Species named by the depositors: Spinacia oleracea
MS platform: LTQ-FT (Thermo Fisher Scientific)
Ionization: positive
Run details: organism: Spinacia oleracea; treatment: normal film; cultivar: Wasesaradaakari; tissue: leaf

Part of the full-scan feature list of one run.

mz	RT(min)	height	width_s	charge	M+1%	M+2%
659.365	37.04	1.0e5	11	1	28	11
1370.774	37.04	6.1e4	11	1	73	37
126.543	37.04	5.2e4	5	-	-	-
736.413	37.04	4.0e4	11	1	35	-
253.086	37.06	2.4e6	10	1	14	1
929.455	37.06	8.7e4	7	1	62	26
126.543	37.06	6.6e4	9	-	-	-
1285.651	37.06	4.7e4	14	1	85	38
699.358	37.06	3.4e4	14	1	37	-
505.165	37.09	2.1e5	9	1	38	5
691.061	37.09	5.2e4	12	-	-	-
552.852	37.09	4.1e4	10	-	-	-
789.780	37.09	3.9e4	10	-	-	-
394.895	37.09	3.5e4	12	-	-	-
126.543	37.12	5.1e4	10	-	-	-
599.411	37.38	6.2e4	13	1	44	9
476.278	37.44	1.2e5	9	1	25	-
325.238	37.47	4.1e4	9	1	17	-
962.563	37.47	3.7e4	7	1	47	-
487.291	37.51	3.3e5	9	1	24	2
504.318	37.51	1.5e5	9	1	24	-
973.576	37.51	4.2e4	9	1	59	-
1095.568	37.51	4.1e4	9	1	50	-
990.602	37.51	3.5e4	9	1	61	21
364.321	37.57	9.6e4	9	1	19	-
476.278	38.06	5.2e5	8	1	23	2
679.391	38.45	6.5e4	9	1	35	-
235.181	38.58	1.3e5	9	-	-	-
540.948	38.71	6.4e4	258	1	9	-
756.555	38.87	1.0e5	480	-	-	-
235.181	38.90	1.4e5	10	1	16	2
518.325	39.08	1.8e5	12	1	26	4
679.391	39.20	6.2e4	9	1	29	-
621.272	39.42	7.4e4	141	-	-	-
423.275	39.44	5.5e4	11	1	24	-
235.181	39.68	1.7e5	18	-	-	-
757.559	39.71	4.8e4	444	-	-	-
1102.572	39.74	4.0e4	13	2	111	-
1470.431	39.74	3.9e4	13	1	25	-
1102.824	39.77	5.2e4	10	1	22	-
518.325	39.79	8.0e5	11	1	23	2
1470.096	39.79	4.2e4	13	1	40	-
1469.763	39.79	3.6e4	13	1	87	-
478.293	39.87	4.3e5	11	1	23	3
599.411	39.92	2.0e5	10	1	45	8
655.391	40.07	3.9e5	10	1	32	5
672.418	40.07	1.1e5	10	1	33	7
637.381	40.07	5.5e4	12	1	33	-
235.181	40.17	1.5e5	10	1	16	-
540.613	40.27	8.2e4	258	-	-	-
235.181	40.42	1.5e5	11	1	15	-
1160.665	40.51	3.6e4	17	1	13	-
478.293	40.56	8.8e5	10	1	21	2
955.582	40.56	4.8e4	10	1	50	13
515.322	40.77	1.0e5	11	1	25	-
532.349	40.77	7.7e4	11	1	26	6
497.312	40.80	1.0e5	11	1	24	-
655.391	40.99	2.2e5	11	1	31	6
672.418	40.99	9.3e4	11	1	33	7
235.181	41.18	1.4e5	13	-	-	-
515.322	41.36	7.6e5	12	1	26	4
1029.639	41.36	1.7e5	10	1	66	17
353.269	41.36	1.1e5	12	1	22	-
1123.600	41.36	6.8e4	14	1	58	22
532.349	41.40	2.4e5	14	1	27	4
1046.666	41.40	1.1e5	12	1	58	19
497.312	41.40	7.1e4	14	1	27	-
574.360	41.40	3.7e4	12	1	29	-
235.181	41.46	1.6e5	21	1	17	-
583.415	41.68	8.5e5	13	1	40	8
454.294	41.87	5.3e4	12	1	25	-
520.341	42.20	2.8e5	14	1	28	-
235.181	42.20	1.5e5	10	1	14	-
907.581	42.79	9.8e4	10	1	49	12
454.293	42.82	1.2e6	13	1	19	2
227.146	42.82	4.0e4	10	-	-	-
936.561	42.88	4.2e4	14	1	48	16
483.273	43.14	1.0e5	36	1	26	3
520.340	43.19	7.8e5	15	1	23	3
1002.608	43.19	4.2e4	15	1	54	18
715.577	43.58	4.5e4	358	-	-	-
480.309	44.04	1.1e5	20	1	27	2
235.181	44.47	1.5e5	58	-	-	-
714.553	44.54	3.0e5	75	1	42	-
235.181	44.89	1.5e5	114	-	-	-
235.181	45.41	1.4e5	11	1	16	-
777.544	45.87	3.6e4	60	-	-	-
784.577	45.93	3.5e4	287	1	23	-
937.591	45.98	1.8e5	60	1	54	-
954.619	45.98	1.4e5	82	-	-	-
759.639	45.98	1.1e5	462	1	49	-
782.571	46.01	3.1e5	323	1	46	-
601.427	46.01	2.8e5	36	1	47	-
613.484	46.04	7.3e5	58	1	38	8
654.511	46.04	3.6e4	56	1	45	-
760.587	46.04	3.6e4	344	-	-	-
775.537	46.09	2.9e5	60	1	47	-
1101.699	46.18	1.3e5	1362	1	61	-
1132.744	46.18	5.2e4	300	1	64	-
583.416	46.18	4.5e4	13	1	42	-
